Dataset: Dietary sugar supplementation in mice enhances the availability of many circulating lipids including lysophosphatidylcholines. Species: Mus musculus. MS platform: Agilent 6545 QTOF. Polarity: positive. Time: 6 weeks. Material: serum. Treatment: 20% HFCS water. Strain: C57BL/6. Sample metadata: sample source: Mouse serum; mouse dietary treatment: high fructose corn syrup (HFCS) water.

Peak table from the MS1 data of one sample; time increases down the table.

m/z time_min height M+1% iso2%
716.4 16.13 3.4e2 - -
1670.1 16.14 1.0e3 58 -
1669.1 16.16 1.2e3 - -
827.6 16.16 6.2e2 - -
1614.1 16.17 5.2e2 111 -
1691.1 16.17 4.9e2 116 -
1514.1 16.18 6.6e2 89 -
787.6 16.18 4.4e2 - -
840.6 16.19 1.3e3 53 -
826.6 16.19 1.0e3 - -
346.3 16.19 5.7e2 - -
1259.3 16.19 4.1e2 - -
1590.1 16.20 1.2e3 - -
1195.8 16.21 1.5e3 55 -
794.1 16.21 1.3e3 - -
385.3 16.21 1.2e3 30 -
793.6 16.21 1.2e3 - -
1586.1 16.22 1.5e3 109 -
1196.3 16.22 1.2e3 - -
1195.3 16.22 8.5e2 - -
1259.8 16.22 3.4e2 - -
1183.8 16.24 3.8e2 106 -
940.5 16.24 3.7e2 - -
980.5 16.24 1.4e3 58 -
1591.2 16.24 9.1e2 54 -
862.5 16.24 7.4e2 62 -
1208.3 16.24 4.5e2 - -
1208.8 16.25 5.7e2 - -
828.6 16.26 1.5e3 - -
603.5 16.26 1.2e3 - -
1002.5 16.26 7.0e2 - -
817.6 16.27 1.2e3 63 -
705.6 16.27 1.1e3 49 -
818.1 16.27 1.0e3 - -
885.5 16.27 7.0e2 81 -
755.6 16.27 4.2e2 - -
793.1 16.28 1.1e3 - -
880.6 16.28 9.0e2 55 -
915.5 16.28 5.3e2 - -
1612.1 16.28 4.5e2 97 -
1209.3 16.28 3.8e2 - -
846.5 16.29 1.2e3 56 -
863.6 16.29 7.1e2 62 -
604.5 16.29 6.0e2 - -
723.6 16.29 1.4e3 - -
898.6 16.29 9.6e2 73 -
1006.5 16.29 5.3e2 - -
812.6 16.29 4.4e2 - -
831.1 16.29 4.0e2 - -
806.1 16.31 1.4e3 33 -
1562.1 16.31 5.9e2 145 -
522.6 16.31 5.5e2 - -
1171.3 16.31 5.2e2 - -
1197.3 16.31 5.1e2 - -
790.5 16.32 1.1e3 56 -
1589.1 16.32 1.0e3 - -
1171.8 16.32 7.1e2 - -
795.1 16.33 7.0e2 - -
1575.6 16.33 3.6e2 - -
520.5 16.34 6.4e2 - -
1563.6 16.34 5.9e2 - -
1184.3 16.35 1.1e3 98 -
1194.3 16.36 4.1e2 - -
1227.3 16.36 3.8e2 - -
1184.8 16.37 1.4e3 - -
682.6 16.37 1.2e3 49 -
1149.3 16.37 6.0e2 - -
184.1 16.38 1.8e3 - -
1480.1 16.38 1.3e3 92 -
782.1 16.38 8.8e2 - -
1148.8 16.38 8.2e2 - -
1564.6 16.38 4.5e2 - -
1259.3 16.38 3.7e2 - -
1528.1 16.38 3.6e2 - -
956.5 16.38 1.9e3 48 -
770.1 16.38 1.7e3 - -
791.6 16.38 6.9e2 - -
1148.3 16.38 4.6e2 - -
859.7 16.38 4.3e2 - -
1193.3 16.38 4.2e2 - -
538.5 16.38 3.5e2 - -
1159.3 16.39 2.4e3 99 29
769.6 16.39 1.9e3 55 -
1538.6 16.39 1.2e3 69 -
1247.8 16.39 4.5e2 - -
528.4 16.39 3.6e2 - -
1258.8 16.40 4.4e2 - -
1193.8 16.40 4.4e2 - -
879.5 16.40 3.6e2 - -
1202.3 16.41 4.0e2 - -
1161.8 16.41 3.7e2 - -
838.5 16.43 8.4e2 54 -
1450.8 16.43 8.1e2 77 -
802.6 16.43 7.8e2 - -
1173.9 16.43 3.5e2 - -
1428.9 16.44 9.1e2 73 -
978.5 16.44 8.8e2 57 -
916.5 16.44 6.6e2 44 -
1476.9 16.44 3.5e2 - -
445.4 16.47 4.3e2 - -
865.5 16.48 1.9e3 - -
722.6 16.48 5.2e2 - -
1000.5 16.48 3.9e2 - -
890.5 16.48 3.8e2 - -
840.5 16.48 3.8e2 - -
484.4 16.48 3.6e2 - -
332.3 16.49 5.4e2 - -
764.6 16.50 4.4e2 - -
867.5 16.51 3.8e2 - -
528.4 16.51 3.5e2 - -
1542.1 16.52 1.1e3 96 -
874.6 16.53 1.8e3 61 20
1454.9 16.53 4.5e2 70 -
783.1 16.53 4.5e2 - -
805.6 16.53 2.0e3 - -
942.5 16.53 3.8e2 - -
1026.5 16.53 3.6e2 - -
1568.2 16.54 1.1e3 68 -
866.5 16.54 9.6e2 - -
1172.8 16.54 8.8e2 47 -
842.6 16.54 8.8e2 51 -
1172.3 16.54 8.3e2 76 -
1590.1 16.54 5.9e2 97 -
1197.9 16.54 4.6e2 - -
718.6 16.54 4.6e2 - -
803.6 16.54 4.3e2 - -
908.6 16.54 3.7e2 - -
788.6 16.55 1.8e3 - -
1185.4 16.55 1.0e3 90 -
1198.9 16.55 9.6e2 - -
1198.4 16.55 8.1e2 76 -
1197.3 16.55 3.7e2 - -
1005.5 16.55 3.6e2 - -
842.6 16.56 1.5e3 31 -
1185.9 16.56 1.2e3 42 -
843.6 16.56 7.5e2 - -
763.5 16.56 4.0e2 - -
678.6 16.57 2.1e3 - -
794.1 16.57 1.6e3 - -
698.6 16.57 1.3e3 - -
716.5 16.57 4.1e2 - -
685.6 16.58 1.6e3 - -
673.6 16.58 7.9e2 49 -
812.6 16.58 6.8e2 70 -
936.6 16.58 5.0e2 - -
722.6 16.58 5.0e2 49 -
754.5 16.58 4.6e2 - -
703.6 16.58 4.4e2 - -
764.6 16.58 3.7e2 - -
184.1 16.58 1.9e3 - -
762.6 16.58 9.8e2 - -
731.6 16.58 7.9e2 55 -
220.9 16.58 7.7e2 - -
502.4 16.58 6.6e2 47 -
710.5 16.58 5.7e2 - -
825.6 16.58 4.1e2 - -
339.3 16.58 3.8e2 - -
846.6 16.59 1.3e3 58 24
724.5 16.59 9.5e2 58 -
720.6 16.59 8.4e2 46 -
699.6 16.59 7.8e2 - -
394.4 16.59 6.7e2 - -
708.6 16.59 4.1e2 - -
726.6 16.60 1.9e3 52 21
732.6 16.60 1.7e3 43 -
619.4 16.60 1.4e3 47 -
625.5 16.60 8.1e2 48 -
641.5 16.60 7.9e2 48 -
930.6 16.60 5.5e2 50 -
839.6 16.60 4.4e2 - -
927.5 16.60 4.4e2 - -
580.5 16.60 4.2e2 - -
756.6 16.60 4.0e2 - -
159.0 16.61 1.2e3 - -
933.5 16.61 8.4e2 61 -
161.1 16.61 6.0e2 - -
386.4 16.61 4.9e2 - -
730.6 16.61 4.7e2 - -
1087.5 16.61 4.4e2 - -
686.6 16.61 4.3e2 - -
704.5 16.61 4.2e2 - -
1109.5 16.61 4.1e2 - -
257.1 16.61 3.9e2 - -
177.0 16.62 1.8e3 - -
409.3 16.62 1.5e3 30 -
479.4 16.62 1.2e3 38 -
390.4 16.63 2.1e3 33 -
1502.9 16.63 1.3e3 86 -
199.0 16.63 1.3e3 - -
582.5 16.63 8.9e2 51 -
558.5 16.63 7.8e2 45 -
935.6 16.63 6.4e2 - -
175.1 16.63 3.8e2 - -
829.6 16.63 1.4e3 - -
812.6 16.63 9.7e2 - -
838.6 16.63 8.7e2 - -
1480.9 16.64 1.5e3 88 -
338.3 16.64 1.2e3 - -
625.6 16.64 7.5e2 - -
284.3 16.64 6.2e2 - -
385.3 16.64 5.3e2 - -
855.6 16.64 4.1e2 - -
283.3 16.65 1.5e3 - -
788.5 16.65 1.1e3 54 -
383.3 16.65 8.0e2 - -
1476.9 16.65 7.3e2 73 -
837.6 16.65 7.0e2 - -
915.5 16.65 6.5e2 - -
601.4 16.65 5.1e2 - -
856.6 16.66 1.5e3 44 -
596.5 16.66 1.5e3 - -
256.3 16.66 1.3e3 - -
666.6 16.66 6.8e2 58 -
819.1 16.66 6.5e2 - -
716.5 16.67 2.0e3 46 -
846.5 16.67 1.8e3 51 -
280.3 16.67 9.5e2 - -
819.6 16.67 8.8e2 - -
1454.9 16.67 8.4e2 58 -
798.6 16.67 6.1e2 - -
165.1 16.67 5.4e2 - -
1210.4 16.67 5.6e2 93 -
789.6 16.67 4.0e2 - -
1185.4 16.68 4.2e2 100 -
1199.4 16.69 7.2e2 - -
1210.9 16.69 6.5e2 - -
898.6 16.69 5.3e2 62 -
1198.9 16.70 7.7e2 43 -
1590.1 16.71 8.0e2 101 -
893.5 16.71 5.2e2 - -
1005.5 16.71 4.3e2 81 -
616.5 16.71 4.0e2 - -
1615.2 16.71 4.0e2 - -
905.5 16.71 3.5e2 - -
842.6 16.72 1.0e3 52 -
828.6 16.72 6.8e2 - -
484.4 16.72 3.6e2 - -
1568.2 16.72 1.4e3 87 -
982.5 16.72 1.3e3 - -
943.5 16.72 3.5e2 - -
917.0 16.72 3.5e2 - -
1004.5 16.73 8.5e2 - -
572.4 16.73 4.3e2 - -
807.1 16.74 1.9e3 24 -
796.1 16.74 5.1e2 - -
891.5 16.75 2.4e3 52 -
942.5 16.75 5.9e2 - -
1027.5 16.75 3.5e2 - -
864.5 16.76 1.4e3 - -
983.5 16.76 5.5e2 - -
346.3 16.77 2.2e3 28 -
358.3 16.77 1.3e3 - -
1026.5 16.77 5.8e2 - -
528.4 16.77 4.7e2 - -
840.6 16.79 1.5e3 48 -
761.6 16.80 3.5e2 - -
798.6 16.82 5.6e2 - -
789.6 16.83 4.6e2 - -
849.6 16.84 4.5e2 - -
792.5 16.85 1.2e3 - -
724.6 16.85 6.4e2 54 -
820.6 16.86 4.9e2 - -
805.6 16.87 5.1e2 - -
242.9 16.88 7.2e2 - -
917.6 16.88 6.5e2 71 -
788.6 16.88 5.2e2 - -
900.6 16.89 7.5e2 54 -
445.4 16.89 7.4e2 - -
890.5 16.89 3.8e2 - -
807.6 16.90 5.5e2 - -
772.6 16.95 1.7e3 - -
796.5 16.95 1.3e3 - -
822.6 16.96 4.0e2 - -
773.6 16.97 1.4e3 - -
908.6 16.97 7.0e2 - -
1001.5 16.98 3.7e2 - -
990.7 16.99 3.7e2 - -
794.6 17.00 6.2e2 48 -
716.4 17.00 4.3e2 - -
1087.5 17.00 3.9e2 - -
976.7 17.01 5.0e2 - -
1109.5 17.01 4.8e2 - -
933.5 17.01 1.9e3 54 19
761.6 17.03 4.3e2 - -
747.6 17.03 3.6e2 - -
346.3 17.04 2.4e3 25 -
718.6 17.04 1.1e3 - -
766.6 17.04 8.5e2 55 -
822.6 17.04 5.5e2 57 -
563.6 17.04 5.3e2 - -
486.4 17.04 3.6e2 - -
338.3 17.05 2.6e3 - -
924.3 17.05 1.3e3 84 -
430.4 17.05 1.1e3 - -
686.6 17.05 5.4e2 - -
445.4 17.05 5.2e2 - -
652.6 17.05 3.9e2 - -
281.3 17.06 7.8e2 - -
822.6 17.06 6.5e2 48 -
597.5 17.06 6.4e2 54 -
263.2 17.06 4.9e2 - -
418.4 17.06 4.8e2 - -
285.3 17.06 4.7e2 - -
788.6 17.06 4.4e2 - -
509.5 17.06 4.4e2 - -
220.9 17.06 3.6e2 - -
1216.8 17.06 3.5e2 - -
832.6 17.07 2.7e3 - -
339.3 17.07 8.3e2 - -
360.4 17.07 5.8e2 - -
819.6 17.07 5.5e2 - -
660.5 17.07 4.9e2 - -
483.4 17.07 4.7e2 - -
284.3 17.08 2.0e3 - -
790.6 17.08 1.9e3 44 -
742.6 17.08 1.7e3 55 -
257.3 17.08 1.0e3 - -
592.6 17.08 8.5e2 45 -
556.5 17.08 6.5e2 - -
771.6 17.08 6.0e2 - -
798.6 17.09 1.8e3 65 -
780.6 17.09 1.4e3 - -
265.3 17.09 8.3e2 - -
506.5 17.09 5.5e2 - -
719.6 17.09 4.6e2 - -
828.6 17.09 3.8e2 - -
369.4 17.10 6.9e2 - -
777.6 17.10 5.9e2 47 -
857.1 17.11 1.9e3 - -
878.6 17.11 1.1e3 58 -
893.7 17.11 1.0e3 - -
744.6 17.11 7.0e2 - -
1033.6 17.11 6.6e2 - -
524.5 17.11 6.6e2 - -
820.6 17.11 5.7e2 - -
832.1 17.11 4.9e2 - -
816.6 17.11 1.6e3 47 -
1690.2 17.11 9.7e2 - -
1273.9 17.11 9.2e2 57 -
1274.4 17.11 7.9e2 - -
1054.5 17.11 6.8e2 62 -
781.6 17.11 6.7e2 - -
1618.2 17.11 5.6e2 117 -
831.6 17.11 5.3e2 - -
391.3 17.11 4.8e2 - -
484.4 17.11 3.8e2 - -
184.1 17.12 1.0e3 - -
845.6 17.13 6.1e2 71 -
753.6 17.14 1.6e3 53 -
1691.2 17.14 1.1e3 54 -
1273.4 17.14 6.3e2 - -
846.1 17.14 5.4e2 - -
892.7 17.15 1.6e3 52 21
776.6 17.15 6.5e2 - -
798.6 17.17 1.5e3 - -
744.6 17.17 8.1e2 - -
821.6 17.17 7.1e2 - -
820.6 17.18 1.4e3 53 -
1032.5 17.18 1.3e3 - -
858.1 17.18 5.0e2 - -
943.6 17.18 3.5e2 - -
914.5 17.19 1.0e3 53 -
992.6 17.19 5.0e2 - -
807.1 17.19 3.7e2 - -
873.6 17.20 1.7e3 55 -
605.6 17.20 5.1e2 - -
941.6 17.21 2.1e3 56 -
634.5 17.21 5.3e2 - -
746.5 17.21 1.2e3 50 -
882.6 17.22 6.5e2 49 -
824.5 17.22 4.8e2 - -
757.6 17.23 1.8e3 - -
547.4 17.23 1.2e3 - -
220.9 17.23 3.8e2 - -
634.5 17.24 1.2e3 43 -
820.6 17.24 9.8e2 - -
916.5 17.24 5.3e2 66 -
832.6 17.25 1.7e3 - -
745.6 17.25 9.3e2 - -
569.4 17.25 5.3e2 - -
766.6 17.25 4.0e2 - -
708.5 17.26 6.6e2 60 -
548.4 17.26 4.9e2 - -
305.1 17.26 4.9e2 - -
383.4 17.26 3.6e2 - -
694.5 17.26 9.5e2 53 -
841.5 17.27 7.9e2 66 -
766.6 17.27 5.4e2 - -
744.6 17.28 1.7e3 - -
751.5 17.28 9.0e2 26 -
918.5 17.28 7.6e2 - -
650.6 17.29 6.5e2 - -
819.6 17.30 1.3e3 65 -
820.1 17.30 9.5e2 - -
867.5 17.30 2.7e3 38 -
851.6 17.30 2.6e3 26 -
750.5 17.30 1.8e3 - -
582.5 17.30 1.3e3 53 -
980.5 17.30 9.7e2 45 -
1200.4 17.30 8.2e2 - -
